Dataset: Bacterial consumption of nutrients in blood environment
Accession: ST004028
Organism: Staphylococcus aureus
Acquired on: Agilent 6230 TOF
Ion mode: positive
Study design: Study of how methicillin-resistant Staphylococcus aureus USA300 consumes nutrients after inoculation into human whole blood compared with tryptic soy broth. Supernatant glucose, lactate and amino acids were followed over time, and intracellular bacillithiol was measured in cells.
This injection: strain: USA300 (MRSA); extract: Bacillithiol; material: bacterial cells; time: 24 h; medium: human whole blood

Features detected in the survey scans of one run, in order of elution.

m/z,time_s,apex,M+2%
401.340,262,1.1e4,-
754.546,262,9.4e3,-
794.601,263,3.6e4,-
767.573,263,1.9e4,-
212.151,263,1.0e4,-
841.613,263,9.8e3,-
624.356,264,1.1e4,-
514.141,264,9.6e3,-
245.099,265,2.7e4,-
308.108,265,1.4e4,-
318.191,265,1.2e4,-
267.083,266,4.1e4,-
283.056,266,2.1e4,-
271.103,266,1.1e4,-
128.073,266,1.1e4,-
490.227,266,9.4e3,-
756.555,267,3.0e4,-
835.592,267,1.1e4,-
356.285,267,8.7e3,-
300.286,267,7.8e3,-
120.092,268,3.9e4,-
822.542,268,3.0e4,-
836.593,268,1.2e4,-
1024.619,268,1.1e4,-
511.176,268,8.1e3,-
520.345,269,1.4e4,-
413.315,269,1.2e4,-
730.544,269,1.2e4,-
369.265,269,9.3e3,-
140.031,270,8.5e3,-
768.585,271,3.8e4,-
795.601,271,1.8e4,-
394.250,271,1.3e4,-
322.199,271,1.0e4,-
635.359,271,9.5e3,-
1128.564,271,8.3e3,-
817.619,272,2.5e4,-
834.587,272,2.3e4,-
878.526,272,1.7e4,-
813.611,272,1.2e4,-
149.054,272,1.2e4,-
1128.550,272,9.3e3,-
228.195,272,8.8e3,-
789.577,272,8.2e3,-
466.337,272,8.0e3,-
732.555,273,2.3e4,-
742.572,273,2.1e4,-
818.612,273,1.5e4,-
782.062,273,9.2e3,-
314.224,273,8.0e3,-
393.252,274,1.7e4,-
673.318,274,1.3e4,-
310.207,274,1.2e4,-
190.053,274,1.1e4,-
541.254,274,1.0e4,-
816.601,274,9.6e3,-
764.547,274,9.4e3,-
1106.613,274,8.2e3,-
526.435,275,2.8e4,-
272.261,275,2.5e4,-
770.590,275,1.6e4,107
838.542,275,1.1e4,-
371.273,275,9.6e3,-
832.583,276,3.8e4,-
848.555,276,1.8e4,-
108.042,276,1.5e4,-
790.572,276,1.5e4,-
491.304,276,1.0e4,-
114.084,276,9.1e3,-
763.575,276,8.9e3,-
212.147,277,1.0e4,-
470.375,277,8.6e3,-
449.242,277,8.4e3,-
819.618,278,8.5e3,-
263.148,279,1.9e4,-
541.245,279,8.6e3,-
151.094,279,7.9e3,-
136.121,280,9.4e3,-
98.008,281,8.2e3,-
458.378,282,8.8e3,-
136.059,283,1.7e4,-
735.270,283,1.4e4,-
736.237,283,1.2e4,-
897.453,283,1.1e4,-
669.186,283,8.1e3,-
88.022,284,4.1e4,-
820.268,284,2.5e4,-
953.511,284,2.3e4,-
1024.352,284,2.1e4,-
771.170,284,2.0e4,-
968.290,284,1.9e4,-
700.140,284,1.9e4,-
747.273,284,1.8e4,-
1074.470,284,1.7e4,-
690.113,284,1.1e4,-
797.252,284,1.0e4,-
614.184,284,8.7e3,-
676.138,284,8.3e3,-
309.137,285,2.4e4,-
238.043,285,1.3e4,-
964.303,285,1.2e4,-
803.242,285,1.1e4,-
326.153,286,1.6e4,-
881.279,286,1.5e4,-
413.312,287,1.1e4,-
293.173,287,8.0e3,-
419.161,288,1.5e4,-
561.236,288,1.3e4,-
131.962,289,1.2e4,-
369.346,290,1.9e4,-
132.002,290,1.9e4,-
114.084,290,8.6e3,-
146.981,291,3.2e4,-
440.233,291,2.7e4,-
173.032,291,1.4e4,-
185.156,292,9.1e3,-
605.145,292,9.0e3,-
449.246,292,8.4e3,-
232.085,293,2.6e4,-
325.095,293,2.0e4,-
215.126,293,1.8e4,-
587.551,293,1.1e4,-
211.112,293,1.0e4,-
204.127,293,1.0e4,-
356.152,293,9.7e3,-
421.241,293,9.1e3,-
165.099,293,8.9e3,-
65.019,294,4.9e4,-
473.107,294,4.1e4,-
90.976,294,2.5e4,-
225.140,294,2.4e4,-
210.113,294,1.6e4,-
341.068,294,1.2e4,-
169.093,294,1.0e4,-
162.145,294,9.9e3,-
226.154,294,8.7e3,-
196.094,294,8.2e3,-
228.219,294,8.0e3,-
181.106,295,1.9e4,-
560.523,295,1.5e4,-
478.326,295,1.3e4,-
339.088,295,1.3e4,-
310.201,295,1.2e4,-
399.249,295,1.1e4,-
229.144,295,8.9e3,-
564.359,295,8.4e3,-
420.190,295,7.8e3,-
179.101,296,3.7e4,-
57.020,296,3.6e4,-
368.429,296,2.0e4,-
435.207,296,1.5e4,-
568.190,296,1.2e4,-
452.384,296,1.1e4,-
541.247,296,9.7e3,-
406.335,297,2.5e4,39
197.121,297,2.5e4,-
155.054,297,2.3e4,-
212.143,297,1.4e4,-
108.079,297,1.4e4,-
141.090,297,1.1e4,-
80.991,297,1.0e4,-
341.267,297,9.9e3,-
497.258,297,8.5e3,-
149.020,297,8.0e3,-
185.160,297,7.8e3,-
559.521,298,3.6e4,-
78.091,298,3.3e4,-
150.128,298,2.4e4,-
429.374,298,1.7e4,-
411.051,298,1.7e4,-
104.105,298,1.2e4,-
413.308,298,1.1e4,-
229.088,298,1.1e4,-
405.117,298,1.0e4,-
165.103,298,9.3e3,-
555.372,298,8.8e3,-
448.345,299,2.7e4,-
204.032,299,2.0e4,-
369.353,299,1.9e4,-
619.171,299,1.4e4,-
341.262,299,9.7e3,-
204.084,299,7.9e3,-
82.034,300,3.9e4,-
489.214,300,3.1e4,-
81.988,300,2.5e4,-
147.095,300,2.5e4,-
881.318,300,1.2e4,-
394.246,300,1.1e4,-
364.071,300,1.0e4,-
151.089,300,9.0e3,-
553.375,301,4.1e4,-
422.303,301,1.3e4,-
453.217,301,1.1e4,-
136.117,301,9.8e3,-
286.108,301,9.5e3,-
458.370,301,8.9e3,-
763.568,301,8.0e3,-
424.351,302,4.1e4,-
87.091,302,3.1e4,-
824.557,302,1.9e4,-
